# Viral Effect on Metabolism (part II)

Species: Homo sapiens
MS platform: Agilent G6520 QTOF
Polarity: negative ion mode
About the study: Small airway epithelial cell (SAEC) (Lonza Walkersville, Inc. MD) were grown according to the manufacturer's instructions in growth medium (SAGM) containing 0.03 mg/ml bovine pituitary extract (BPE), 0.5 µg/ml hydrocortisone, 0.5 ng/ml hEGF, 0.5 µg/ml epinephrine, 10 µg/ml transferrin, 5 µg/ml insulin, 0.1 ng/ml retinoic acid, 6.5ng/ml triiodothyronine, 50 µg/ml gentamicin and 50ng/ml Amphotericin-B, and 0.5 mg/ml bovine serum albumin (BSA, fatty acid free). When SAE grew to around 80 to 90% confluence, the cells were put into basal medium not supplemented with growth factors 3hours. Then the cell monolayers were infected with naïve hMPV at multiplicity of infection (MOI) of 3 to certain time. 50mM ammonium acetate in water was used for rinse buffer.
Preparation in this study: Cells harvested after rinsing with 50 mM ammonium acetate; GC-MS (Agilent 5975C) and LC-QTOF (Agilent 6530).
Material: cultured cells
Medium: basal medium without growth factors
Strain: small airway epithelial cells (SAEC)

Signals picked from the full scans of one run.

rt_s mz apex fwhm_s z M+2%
125 59.014 1.7e4 23 - -
127 367.105 2.0e4 21 1 -
127 205.159 1.2e4 18 1 -
127 366.109 4.8e3 23 - -
129 219.175 5.7e4 15 1 -
130 343.170 5.4e3 14 1 22
130 473.218 4.7e3 18 - -
131 445.186 1.2e4 20 1 -
136 828.576 4.4e3 14 - -
137 1033.988 1.3e4 22 1 -
137 235.043 4.3e3 10 1 -
138 215.032 4.6e4 10 1 34
138 154.947 1.1e4 10 - -
138 221.027 8.2e3 10 1 -
138 764.542 7.3e3 9 - -
139 172.958 1.7e4 9 - -
139 265.147 1.4e4 10 1 8
139 293.178 4.9e3 10 - -
140 237.091 1.9e4 9 1 -
140 311.168 4.0e3 12 1 -
141 955.971 9.7e3 15 1 40
141 325.184 4.0e3 13 1 -
142 119.036 1.2e5 23 1 -
142 996.011 1.8e4 16 1 -
142 125.008 1.1e4 11 1 13
142 116.928 4.4e3 10 - -
143 982.992 7.7e4 12 1 -
143 966.997 7.6e4 13 1 4
143 966.001 3.8e4 15 - -
143 940.001 1.8e4 11 1 -
144 820.572 5.3e4 4 1 16
144 794.548 1.8e4 5 1 -
144 806.591 1.5e4 5 1 -
144 765.555 9.6e3 5 - -
144 848.602 9.1e3 4 1 -
144 767.524 6.7e3 10 - -
144 616.470 5.8e3 14 1 -
144 671.465 5.6e3 12 - -
144 758.568 4.7e3 6 - -
144 697.481 4.6e3 5 - -
144 781.575 4.4e3 8 1 -
145 790.555 3.9e4 5 1 -
145 761.578 3.6e4 5 - -
145 816.573 3.1e4 4 1 -
145 844.601 2.2e4 5 1 -
145 776.572 1.8e4 4 1 -
145 235.181 1.5e4 5 - -
145 788.546 1.1e4 4 1 -
145 759.566 6.2e3 5 - -
145 482.325 4.9e3 5 1 -
145 842.588 4.5e3 6 - -
146 233.155 3.5e4 4 1 -
146 264.160 1.1e4 5 - -
148 253.075 5.4e3 109 1 -
149 752.557 1.7e4 18 1 23
149 766.537 9.7e3 10 1 -
149 768.550 7.8e3 16 1 29
149 134.047 5.6e3 9 - -
150 750.543 1.9e4 10 1 -
150 748.528 1.5e4 9 1 -
151 742.537 4.1e4 15 1 28
151 724.526 3.2e4 13 1 -
151 726.541 2.4e4 16 1 -
151 722.511 2.1e4 10 1 -
151 740.522 1.5e4 11 1 -
151 738.511 4.8e3 15 1 -
151 720.496 4.1e3 9 1 -
153 716.521 2.9e4 15 1 11
153 696.495 9.6e3 11 1 -
154 714.507 4.1e4 11 1 -
154 698.511 2.8e4 12 1 -
154 712.492 5.5e3 10 1 -
156 700.527 7.0e4 15 1 13
156 672.495 3.7e4 11 1 16
156 688.490 1.7e4 11 1 15
156 686.476 1.1e4 11 1 -
158 745.554 4.4e3 18 - -
159 728.556 9.1e3 19 1 17
160 794.949 4.7e3 8 - -
164 388.154 7.2e3 7 1 -
168 823.547 1.2e4 8 1 -
168 821.532 1.0e4 9 1 -
168 825.562 9.3e3 9 1 -
168 506.288 7.1e3 9 1 -
168 819.518 5.4e3 7 1 -
168 489.276 4.7e3 13 1 -
169 797.532 7.5e4 8 1 -
170 799.547 8.0e4 8 1 -
170 795.516 3.5e4 8 1 -
170 793.501 8.3e3 9 1 -
171 773.532 2.9e5 9 1 19
172 771.517 1.4e5 9 1 -
172 769.501 3.4e4 9 1 -
172 767.486 8.3e3 10 1 -
173 745.501 1.4e5 9 1 -
173 747.516 1.1e5 17 - -
173 743.486 3.9e4 9 1 -
173 749.524 1.4e4 18 - -
174 741.471 5.1e3 9 - -
175 719.485 3.5e4 10 1 -
176 717.470 2.0e4 10 1 -
176 464.313 1.8e4 12 - -
176 473.280 7.2e3 9 - -
176 530.320 4.2e3 10 1 22
178 421.225 2.1e5 8 1 8
178 691.454 4.6e3 12 1 -
179 248.973 1.8e4 59 - -
179 480.307 1.5e4 12 1 -
179 462.298 1.4e4 11 1 -
180 502.291 9.5e3 13 1 29
180 321.209 4.7e3 9 1 -
181 748.519 4.4e4 17 - -
182 465.304 5.0e4 9 1 12
182 436.282 3.3e4 12 1 -
182 307.194 7.2e3 8 1 -
182 500.276 6.8e3 13 1 -
183 478.292 3.3e4 13 1 -
185 293.179 2.0e4 8 1 8
185 452.275 6.6e3 15 1 -
185 476.278 5.5e3 13 1 -
186 309.175 4.6e3 8 - -
187 279.163 5.3e3 9 - -
187 280.982 4.3e3 47 - -
187 299.132 4.0e3 8 1 -
188 450.262 1.1e4 15 1 -
188 349.204 5.8e3 10 1 -
189 215.033 4.7e4 89 - -
189 247.049 5.3e3 49 1 -
191 339.199 7.9e3 10 1 -
193 265.148 3.2e4 11 1 7
193 285.100 1.8e4 382 - -
193 230.987 5.2e3 52 - -
194 250.144 1.6e4 8 1 -
194 367.356 6.0e3 5 1 -
195 325.183 2.8e4 10 1 8
195 233.045 5.2e3 62 - -
200 365.341 4.4e3 11 1 -
200 216.037 4.1e3 90 - -
201 311.167 2.6e4 12 1 8
202 413.127 4.7e3 42 1 -
203 367.105 1.3e5 29 1 4
203 366.108 3.0e4 29 - -
205 399.113 1.7e4 34 1 -
207 209.069 4.7e3 62 - -
209 134.047 2.8e5 32 1 -
210 130.087 2.3e5 46 1 1
210 310.148 3.4e4 40 - -
210 311.295 4.9e3 11 1 -
211 909.546 4.8e3 16 1 -
212 915.594 5.8e3 16 1 31
213 209.077 6.4e3 10 - -
213 913.579 5.7e3 15 1 -
213 911.561 4.6e3 15 1 -
214 887.565 3.0e5 15 1 -
214 85.030 4.3e3 92 - -
214 309.279 4.1e3 13 - -
215 885.549 1.0e5 14 1 -
216 873.579 8.0e3 16 1 38
216 871.567 6.1e3 16 1 -
217 883.532 1.4e4 15 1 -
217 249.022 1.2e4 12 1 8
218 198.075 1.1e4 77 - -
219 379.251 4.8e3 14 - -
220 283.264 6.7e5 13 1 2
220 859.533 1.3e5 15 1 -
220 845.553 1.4e4 15 1 -
220 509.347 6.3e3 15 1 14
221 861.549 2.0e5 15 1 -
221 863.562 8.8e4 16 1 12
221 463.326 1.1e4 13 1 9
221 847.566 1.0e4 16 1 38
222 857.517 2.3e4 15 1 -
222 71.015 6.6e3 37 - -
223 328.228 9.6e3 13 - -
224 59.015 2.0e4 98 - -
225 835.533 1.7e5 15 1 13
225 281.248 4.6e4 13 1 -
225 89.025 3.9e4 34 1 -
225 161.045 1.6e4 33 1 -
225 269.248 9.5e3 14 1 -
225 819.537 8.0e3 16 1 -
225 166.051 4.6e3 12 - -
226 296.135 2.7e5 28 1 3
226 179.056 1.6e5 36 1 -
226 833.518 1.3e5 14 1 -
226 831.501 1.7e4 16 1 -
226 113.024 1.7e4 90 - -
226 821.552 1.0e4 15 1 17
226 279.232 7.2e3 15 - -
226 210.075 6.6e3 34 - -
226 283.030 5.1e3 64 - -
226 131.034 4.7e3 35 - -
227 217.030 1.6e4 90 - -
227 143.035 8.9e3 33 - -
228 547.167 7.4e3 47 1 -
228 101.025 7.0e3 43 - -
230 807.502 7.4e4 14 1 20
230 793.522 8.6e3 15 1 -
231 255.233 5.4e5 13 1 2
231 481.318 6.3e3 13 1 14
